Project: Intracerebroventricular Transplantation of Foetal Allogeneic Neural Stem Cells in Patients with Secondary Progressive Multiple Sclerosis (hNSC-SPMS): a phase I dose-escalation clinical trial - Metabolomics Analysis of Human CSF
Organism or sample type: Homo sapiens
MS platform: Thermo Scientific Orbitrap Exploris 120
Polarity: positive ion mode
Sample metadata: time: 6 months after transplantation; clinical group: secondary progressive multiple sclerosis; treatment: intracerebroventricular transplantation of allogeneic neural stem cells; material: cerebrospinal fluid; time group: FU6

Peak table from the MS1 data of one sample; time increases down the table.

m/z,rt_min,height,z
444.674,0.68,4.9e5,-
798.417,0.68,4.8e5,-
624.541,0.68,4.4e5,-
566.582,0.68,4.4e5,-
540.789,0.68,4.2e5,-
562.588,0.68,4.2e5,-
800.414,0.68,4.0e5,-
426.869,0.68,3.6e5,-
542.786,0.68,3.6e5,-
554.602,0.68,3.5e5,-
484.828,0.68,3.4e5,-
212.839,0.68,3.3e5,-
620.547,0.68,3.2e5,-
502.875,0.68,3.1e5,-
598.748,0.68,3.1e5,-
658.706,0.68,3.0e5,-
214.836,0.68,2.9e5,-
568.579,0.68,2.7e5,-
316.986,0.68,2.7e5,-
544.784,0.68,1.4e5,-
718.660,0.68,1.2e5,-
844.592,0.68,6.3e5,-
786.633,0.68,6.1e5,-
308.955,0.68,5.8e5,-
788.630,0.68,5.6e5,-
842.595,0.68,5.2e5,-
848.586,0.68,5.0e5,-
728.675,0.68,4.6e5,-
156.077,0.68,4.6e5,-
422.875,0.68,4.5e5,-
145.048,0.68,4.4e5,-
904.547,0.68,4.4e5,-
185.032,0.68,4.3e5,-
666.722,0.68,4.2e5,-
608.763,0.68,4.2e5,-
730.672,0.68,4.1e5,-
902.550,0.68,4.0e5,-
480.833,0.68,3.9e5,-
726.677,0.68,3.8e5,-
250.996,0.68,3.6e5,-
906.544,0.68,3.4e5,-
504.872,0.68,3.3e5,-
784.637,0.68,3.2e5,-
674.710,0.68,3.1e5,-
328.999,0.68,2.7e5,-
170.970,0.68,2.7e5,-
512.814,0.68,2.6e5,-
600.745,0.68,2.5e5,-
368.910,0.68,2.0e5,-
860.565,0.68,2.0e5,-
732.668,0.68,1.8e5,-
508.820,0.68,1.6e5,-
672.713,0.69,6.6e5,-
550.805,0.69,4.7e5,-
614.754,0.69,4.5e5,-
436.884,0.69,4.3e5,-
164.029,0.69,4.2e5,-
90.055,0.69,3.4e5,-
556.795,0.69,3.2e5,-
263.008,0.69,3.1e5,-
510.817,0.69,2.6e5,-
732.865,0.69,1.8e5,-
394.899,0.69,1.4e5,-
792.821,0.69,1.3e5,-
604.936,0.69,9.2e4,-
499.033,0.69,6.6e5,-
228.123,0.69,4.9e5,-
211.019,0.69,4.6e5,-
127.039,0.69,4.4e5,-
501.030,0.69,4.3e5,-
616.948,0.69,3.9e5,-
614.951,0.69,3.4e5,-
189.135,0.69,3.0e5,-
117.055,0.69,3.0e5,-
87.081,0.69,2.2e5,-
618.944,0.69,1.8e5,-
103.039,0.69,1.7e5,-
99.044,0.69,1.7e5,-
85.028,0.69,1.6e5,-
429.062,0.69,1.5e5,-
135.065,0.69,1.5e5,-
129.066,0.69,1.4e5,-
101.096,0.69,1.2e5,-
163.060,0.69,1.1e5,-
231.145,0.70,4.2e5,-
249.156,0.70,3.6e5,-
233.063,0.70,3.2e5,-
412.036,0.70,2.6e5,-
335.095,0.70,2.5e5,-
87.044,0.70,2.0e5,-
255.097,0.70,2.0e5,-
276.119,0.70,1.5e5,-
170.096,0.70,1.3e5,-
153.076,0.70,1.2e5,-
245.136,0.70,3.0e5,-
170.033,0.70,2.9e5,-
292.103,0.70,2.7e5,-
162.998,0.70,1.7e5,-
579.171,0.70,1.6e5,-
406.132,0.70,1.3e5,-
277.089,0.70,1.1e5,-
361.072,0.70,8.3e4,-
187.058,0.71,5.1e5,-
129.055,0.71,1.7e5,-
235.079,0.71,1.5e5,-
505.153,0.71,9.9e4,-
601.209,0.71,8.1e4,-
247.129,0.71,6.6e5,-
233.113,0.71,6.4e5,-
257.074,0.71,6.4e5,-
314.085,0.71,6.4e5,-
148.060,0.71,6.3e5,-
283.140,0.71,6.0e5,-
245.077,0.71,5.8e5,-
150.058,0.71,5.7e5,-
157.097,0.71,5.4e5,-
252.972,0.71,5.0e5,-
217.129,0.71,4.8e5,-
171.113,0.71,4.6e5,-
165.055,0.71,4.4e5,-
153.066,0.71,4.3e5,-
224.128,0.71,4.1e5,-
152.047,0.71,4.0e5,-
218.139,0.71,3.8e5,-
295.059,0.71,3.8e5,-
232.154,0.71,3.7e5,-
284.074,0.71,3.6e5,-
246.091,0.71,3.6e5,-
256.093,0.71,3.5e5,-
367.150,0.71,3.5e5,-
291.070,0.71,3.4e5,-
173.042,0.71,3.4e5,-
153.041,0.71,3.3e5,-
194.118,0.71,3.2e5,-
166.072,0.71,3.1e5,-
349.062,0.71,2.4e5,-
111.055,0.71,2.3e5,-
189.073,0.71,2.2e5,-
115.050,0.71,2.1e5,-
143.082,0.71,2.1e5,-
102.128,0.71,2.0e5,-
305.122,0.71,2.0e5,-
176.128,0.71,1.9e5,-
192.024,0.71,1.6e5,-
148.982,0.71,1.6e5,-
273.048,0.71,1.5e5,-
251.014,0.71,1.5e5,-
122.097,0.71,1.5e5,-
186.112,0.71,1.4e5,-
346.124,0.71,1.4e5,-
144.982,0.71,1.4e5,-
186.076,0.71,1.4e5,-
158.118,0.71,1.3e5,-
209.056,0.71,1.2e5,-
250.105,0.71,1.2e5,-
106.050,0.71,1.1e5,-
168.064,0.71,1.1e5,-
133.050,0.71,8.7e4,-
170.092,0.71,6.4e4,-
72.081,0.71,5.8e5,-
181.053,0.71,5.4e5,-
148.043,0.71,4.6e5,-
100.076,0.71,4.0e5,-
271.227,0.71,3.6e5,-
116.071,0.71,2.6e5,-
175.048,0.71,2.4e5,-
94.065,0.71,2.3e5,-
260.106,0.71,1.7e5,-
263.016,0.71,1.5e5,-
143.034,0.71,1.4e5,-
253.216,0.71,1.4e5,-
175.002,0.71,1.2e5,-
173.078,0.71,1.1e5,-
226.068,0.71,1.1e5,-
293.074,0.71,1.1e5,-
124.039,0.71,9.8e4,-
172.040,0.71,9.6e4,-
269.138,0.71,7.9e4,-
369.352,0.71,7.2e4,-
445.120,0.72,5.8e5,-
250.038,0.72,5.6e5,-
135.003,0.72,4.0e5,-
217.105,0.72,2.8e5,-
519.139,0.72,2.6e5,1
102.055,0.72,2.4e5,-
593.158,0.72,1.8e5,-
171.149,0.72,1.7e5,-
128.071,0.72,1.4e5,-
269.211,0.72,1.4e5,-
272.020,0.72,1.4e5,-
297.242,0.72,1.2e5,-
330.163,0.72,1.1e5,-
146.081,0.72,9.9e4,-
210.050,0.72,5.7e4,-
140.068,0.72,4.8e5,-
172.977,0.72,3.1e5,-
132.987,0.72,2.7e5,-
447.117,0.72,1.3e5,-
183.086,0.72,1.2e5,-
151.035,0.72,9.9e4,-
667.177,0.72,9.0e4,-
233.982,0.72,8.8e4,-
221.042,0.72,7.2e4,-
265.023,0.72,7.0e4,-
199.180,0.72,5.6e4,-
373.025,0.72,5.4e4,-
156.042,0.72,5.3e4,-
185.081,0.72,5.3e4,-
164.029,0.72,4.0e4,-
219.026,0.73,5.1e5,1
256.821,0.73,3.0e5,-
426.218,0.73,2.0e5,-
256.263,0.73,1.2e5,-
279.048,0.73,6.6e4,-
239.149,0.73,5.9e4,-
561.128,0.73,5.7e4,-
265.998,0.73,2.0e5,-
285.242,0.73,8.3e4,-
479.143,0.73,7.4e4,-
441.189,0.73,7.1e4,-
374.735,0.73,6.8e4,-
242.100,0.73,5.8e4,-
205.097,0.73,5.4e4,-
158.154,0.73,5.1e4,-
370.741,0.73,5.0e4,-
188.071,0.73,4.7e4,-
554.799,0.73,4.0e4,-
296.926,0.73,3.7e4,-
301.975,0.73,3.6e4,-
372.738,0.74,8.6e4,-
267.995,0.74,8.0e4,-
312.782,0.74,5.9e4,-
430.697,0.74,5.8e4,-
575.105,0.74,5.4e4,-
432.694,0.74,5.3e4,-
220.118,0.74,5.2e4,-
187.126,0.74,4.2e4,-
649.125,0.74,4.2e4,-
669.175,0.74,3.9e4,-
181.072,0.74,2.8e5,-
230.021,0.74,1.1e5,-
478.146,0.74,9.5e4,-
582.208,0.74,7.3e4,-
656.226,0.75,4.0e4,1
284.134,0.75,3.6e4,-
477.146,0.76,2.9e5,-
185.128,0.76,1.1e5,-
476.322,0.76,4.7e4,-
491.162,0.76,4.4e4,-
316.776,0.77,6.9e4,-
167.013,0.78,4.2e4,-
203.975,0.79,5.2e4,-
236.998,0.80,6.8e5,1
258.980,0.80,2.7e5,1
316.939,0.80,1.0e5,-
172.956,0.80,3.9e5,-
174.953,0.80,1.2e5,-
174.957,0.80,1.1e5,-
175.955,0.80,6.8e4,-
149.940,0.80,5.3e4,-
90.008,0.80,4.8e4,-
318.936,0.80,4.1e4,-
131.930,0.81,7.0e4,-
99.014,0.81,7.9e4,-
105.520,0.82,4.9e4,-
94.045,0.82,2.3e5,-
127.979,0.82,6.0e4,-
143.040,0.82,4.9e4,-
134.039,0.82,4.5e4,-
82.537,0.83,6.6e5,-
99.014,0.83,1.1e5,-
158.998,0.83,6.2e4,-
90.008,0.83,6.0e4,-
110.522,0.83,5.8e4,-
106.520,0.83,4.4e4,-
99.012,0.83,3.7e4,-
73.532,0.84,1.6e5,-
182.029,0.84,5.3e4,-
177.008,0.84,4.9e4,-
186.009,0.84,7.3e4,-
110.522,0.84,4.8e4,-
99.014,0.85,1.0e5,-
266.884,0.85,3.8e4,-
312.004,0.85,4.0e4,-
177.039,0.86,1.7e5,-
149.956,0.86,8.6e4,-
141.018,0.86,4.7e4,-
126.972,0.86,1.5e5,-
113.071,0.86,4.2e4,-
190.988,0.88,2.3e5,-
214.004,0.88,9.6e4,-
162.993,0.88,6.0e4,-
140.996,0.88,4.8e4,-
191.983,0.88,4.0e4,-
144.957,0.88,6.4e4,-
173.977,0.88,4.4e4,-
275.889,0.88,3.9e4,-
170.982,0.89,1.2e5,-
204.123,0.89,8.9e4,-
303.884,0.89,6.7e4,-
184.986,0.89,2.4e5,-
159.969,0.89,1.7e5,-
185.983,0.89,1.4e5,-
142.966,0.89,1.1e5,-
162.967,0.89,5.1e4,-
173.042,0.90,4.5e5,-
141.959,0.90,3.9e5,-
128.951,0.90,1.6e5,-
137.988,0.90,1.3e5,-
169.977,0.90,9.9e4,-
186.993,0.90,9.3e4,-
115.050,0.90,7.1e4,-
211.069,0.90,5.7e4,-
217.003,0.90,5.6e4,-
150.058,0.91,5.3e5,-
148.043,0.91,2.5e5,-
230.982,0.91,2.2e5,-
166.072,0.91,9.6e4,-
476.322,0.91,5.4e4,-
451.007,0.91,4.2e4,-
230.990,0.91,5.8e5,-
166.053,0.91,5.7e5,-
147.029,0.91,5.6e5,-
175.024,0.91,5.5e5,1
159.028,0.91,5.4e5,-
247.129,0.91,4.9e5,-
233.982,0.91,4.9e5,1
289.980,0.91,4.9e5,-
440.981,0.91,4.4e5,-
236.998,0.91,4.2e5,1
212.008,0.91,4.0e5,-
193.034,0.91,3.8e5,-
262.129,0.91,3.7e5,-
157.013,0.91,3.5e5,-
429.025,0.91,2.4e5,-
290.978,0.91,2.3e5,-
139.003,0.91,2.0e5,-
145.513,0.91,2.0e5,-
152.047,0.91,2.0e5,-
393.983,0.91,1.8e5,-
291.976,0.91,1.7e5,-
229.155,0.91,1.4e5,-
201.956,0.91,9.2e4,-
125.071,0.91,8.8e4,-
157.021,0.91,8.1e4,-
328.983,0.91,7.9e4,-
415.965,0.91,7.5e4,-
261.009,0.91,7.3e4,-
205.987,0.91,6.5e4,-
338.986,0.91,6.3e4,-
262.998,0.91,5.7e4,-
202.988,0.91,5.3e4,-
284.134,0.91,5.1e4,-
281.922,0.91,5.0e4,-
272.008,0.91,4.7e4,-
276.987,0.91,4.6e4,-
256.103,0.91,4.6e4,-
297.082,0.92,3.5e5,-
241.155,0.92,2.8e5,-
140.987,0.92,2.6e5,-
313.064,0.92,2.4e5,-
219.966,0.92,2.0e5,-
113.035,0.92,1.9e5,-
291.988,0.92,1.5e5,-
205.029,0.92,1.4e5,-
291.082,0.92,1.4e5,-
261.145,0.92,1.3e5,-
307.024,0.92,1.2e5,-
275.009,0.92,1.2e5,-
275.124,0.92,1.2e5,-
245.077,0.92,1.1e5,-
154.518,0.92,1.0e5,-
251.993,0.92,8.6e4,-
291.951,0.92,8.3e4,-
224.128,0.92,7.9e4,-
303.253,0.92,7.8e4,-
240.987,0.92,7.8e4,-
137.524,0.92,7.6e4,-
537.150,0.92,7.3e4,-
174.034,0.92,6.7e4,-
256.030,0.92,6.7e4,-
134.045,0.92,6.4e4,-
237.221,0.92,6.3e4,-
305.967,0.92,5.9e4,-
146.053,0.92,5.8e4,-
123.055,0.92,5.8e4,-
133.050,0.92,5.7e4,-
495.932,0.92,5.6e4,-
131.904,0.92,5.0e4,-
202.029,0.92,4.9e4,-
107.040,0.92,4.7e4,-
143.082,0.92,3.9e4,-
98.035,0.92,3.9e4,-
100.029,0.92,3.6e4,-
295.227,0.92,3.6e4,-
74.096,0.92,6.9e5,-
313.274,0.92,6.7e5,1
250.038,0.92,5.5e5,-
119.086,0.92,4.2e5,-
84.045,0.92,4.0e5,-
